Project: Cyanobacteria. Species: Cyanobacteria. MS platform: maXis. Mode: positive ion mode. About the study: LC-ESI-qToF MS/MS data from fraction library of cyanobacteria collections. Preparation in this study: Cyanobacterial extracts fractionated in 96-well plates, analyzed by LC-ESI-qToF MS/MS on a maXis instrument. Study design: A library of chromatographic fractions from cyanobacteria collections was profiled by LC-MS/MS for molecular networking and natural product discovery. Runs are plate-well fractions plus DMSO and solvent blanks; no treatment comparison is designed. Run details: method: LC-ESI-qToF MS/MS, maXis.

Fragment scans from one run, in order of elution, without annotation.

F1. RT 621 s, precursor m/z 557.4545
over 33%: 554.876 555.342 515.664 158.964 555.417 288.134 554.386 509.559 214.116 280.880 389.303 489.874 140.080 429.334 555.537 226.875 285.287 288.921

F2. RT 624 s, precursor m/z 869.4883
over 33%: 767.367 867.456 226.950 566.894 768.367
8 to 33%: 584.258 362.928 252.976 866.608 867.569 168.955 501.095 769.356 235.160 385.223 430.914 401.058 765.773

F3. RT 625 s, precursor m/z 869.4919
over 33%: 767.360 566.893
8 to 33%: 867.455 768.361 865.635 697.323 867.565 223.058 593.272 637.869 168.951 226.952 430.916 494.570 594.274 755.345 437.239 583.258

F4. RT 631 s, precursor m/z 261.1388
over 33%: 259.025 259.208 259.090 184.882 223.013 259.285

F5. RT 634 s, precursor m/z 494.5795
over 33%: 492.405 226.950 270.243
8 to 33%: 362.933 158.967 270.311 242.210 384.996 411.091 242.288 358.147 453.779 270.275 471.804 294.935 426.136 463.278 268.287

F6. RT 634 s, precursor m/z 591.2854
over 33%: 164.919 589.447
8 to 33%: 142.939 589.389 166.917 523.281 525.267 588.408 318.871 456.844 182.895 184.894 521.293 226.948 111.042 569.050 283.320
up to 8%: 268.968

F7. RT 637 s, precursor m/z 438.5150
over 33%: 371.159 369.764 409.321 421.424 431.051 435.356 436.489 214.258 254.891 319.062 320.864 293.179 381.272 240.272

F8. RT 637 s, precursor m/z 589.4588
over 33%: 164.920 210.925 320.869
8 to 33%: 388.850 252.876 587.414 184.892 587.561 221.049 525.295 144.936 524.824 464.302 171.057 430.927 490.287 533.297 546.280

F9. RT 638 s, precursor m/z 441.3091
over 33%: 438.503 439.504
8 to 33%: 308.889 372.160 417.210 226.956 109.100 141.056 352.687 439.282 438.387 271.166
up to 8%: 399.277 439.248 331.234 404.812 406.199 218.927

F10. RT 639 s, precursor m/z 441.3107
over 33%: 439.506 438.505
8 to 33%: 226.952 260.883 306.893 438.239 238.907 371.151 371.173 122.058
up to 8%: 213.871 439.708 240.904 234.958 100.047 438.274 301.151 275.102

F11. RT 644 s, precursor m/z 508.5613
over 33%: 256.264 505.345 238.904 254.142 319.290 270.315 441.299 141.163 226.950 504.880 465.385 443.323 131.916 331.065 237.148 468.989 184.882 304.891

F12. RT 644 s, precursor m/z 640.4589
over 33%: 283.262 226.949 637.898 611.454 441.673 162.941 360.974 551.406 351.825 482.554 502.397 638.392 637.424 638.707 485.370 637.386 489.359 158.970

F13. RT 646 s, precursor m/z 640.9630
over 33%: 639.407 226.949 637.964 283.254 312.292 109.088 270.993 638.437 392.874 484.371
8 to 33%: 311.241 93.066 382.961 437.939 478.241 581.635 223.108 333.958

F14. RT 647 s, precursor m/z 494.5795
over 33%: 226.953
8 to 33%: 491.323 242.282 362.924 492.799 210.209 492.387 278.800 363.789 426.129 184.887 216.986 342.750 270.234 438.247 263.711 358.140 455.311

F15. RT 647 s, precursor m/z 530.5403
over 33%: 226.951 158.962 528.544 527.421 250.227 456.328 273.114 496.327 527.296 430.921 490.954 374.160 233.078 184.893 216.921
8 to 33%: 288.919 515.905 528.423

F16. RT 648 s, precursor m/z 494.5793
over 33%: 226.952
8 to 33%: 362.923 453.783 471.795 242.280 288.945 158.964 492.556 492.466 271.333 270.326 179.880 461.421 492.326 191.819 406.095 290.795 226.249

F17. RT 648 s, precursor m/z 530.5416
over 33%: 226.953 227.952 528.557 528.463 136.102 352.359 429.297
8 to 33%: 243.938 348.889 265.053 528.419 429.252 171.057 228.957 265.971 462.884 243.842 527.317

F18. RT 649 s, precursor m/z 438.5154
over 33%: 398.785 353.948 179.111 286.977 132.988 313.777 385.137 301.169 323.894 406.713 371.169 375.030 381.222 424.220 284.296 235.190 264.318 373.224

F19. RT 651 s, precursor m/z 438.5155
over 33%: 371.168 214.251 422.713 107.085 270.718 213.098 436.214 396.650 144.087 375.000 262.913 233.111 301.174 372.184 255.862 354.391 356.210 275.157

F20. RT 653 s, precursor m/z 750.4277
over 33%: 709.379 711.381 710.383 712.384
8 to 33%: 693.339 746.849 653.331 747.882 685.428 713.386 684.548 748.536 690.329 309.148 175.095 431.953 695.349 226.949

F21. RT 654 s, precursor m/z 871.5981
over 33%: 226.951 593.274 592.260 430.910 594.285 566.894 533.262
8 to 33%: 634.871 534.255 702.857 363.924 158.963 345.034 455.311 438.501 294.938 867.588 589.202

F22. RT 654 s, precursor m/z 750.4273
over 33%: 710.378 709.378 711.375
8 to 33%: 712.381 713.386 494.572 747.837
up to 8%: 519.068 714.354 612.426 544.927 319.130 561.611 664.430 694.351 226.945 360.236 388.844

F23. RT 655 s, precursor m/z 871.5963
over 33%: 593.271 226.948 533.260 592.268 594.272
8 to 33%: 430.911 498.899 566.893 438.507 362.925 868.556 465.212 634.935 534.252 523.605 242.929 268.962 491.041

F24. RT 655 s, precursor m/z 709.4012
over 33%: 226.948 640.458 608.011 185.889 551.344 669.472 93.071 607.379 508.131 535.298 552.344 705.638 277.176 278.188 366.888 575.128 643.114 705.464

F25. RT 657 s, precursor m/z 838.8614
over 33%: 226.952
8 to 33%: 158.963 702.865 634.886 566.887 430.908 640.917 498.906 703.857 704.875 161.013 834.463 159.957 320.874 767.524 770.848 359.877 247.989

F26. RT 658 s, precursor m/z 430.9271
over 33%: 226.951
8 to 33%: 158.966 227.957 429.315 428.230
up to 8%: 362.921 149.023 49.971 242.991 252.878 320.864 429.162 293.214 428.315 428.362 354.975 319.877 363.936

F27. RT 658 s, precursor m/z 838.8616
over 33%: 226.951
8 to 33%: 430.916 702.861 498.902 362.928 158.964 359.882 431.940 200.956 471.371 368.919 758.750
up to 8%: 244.959 566.886 304.151 634.868 701.496 227.953

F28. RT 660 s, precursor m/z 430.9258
over 33%: 226.951
8 to 33%: 158.962 362.931 429.317 196.860
up to 8%: 361.185 121.028 184.889 140.995 156.139 275.156 429.268 428.341 390.369 316.894 428.230 429.183

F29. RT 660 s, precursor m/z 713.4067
over 33%: 226.950 345.020 404.929 321.870 158.963 709.922 711.594 695.363 228.966 163.104 264.979 366.901 576.370 378.909 465.212 490.782 227.956 375.940

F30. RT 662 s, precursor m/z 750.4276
over 33%: 709.380 711.379 710.384
8 to 33%: 712.380
up to 8%: 713.380 694.347 693.346 226.951
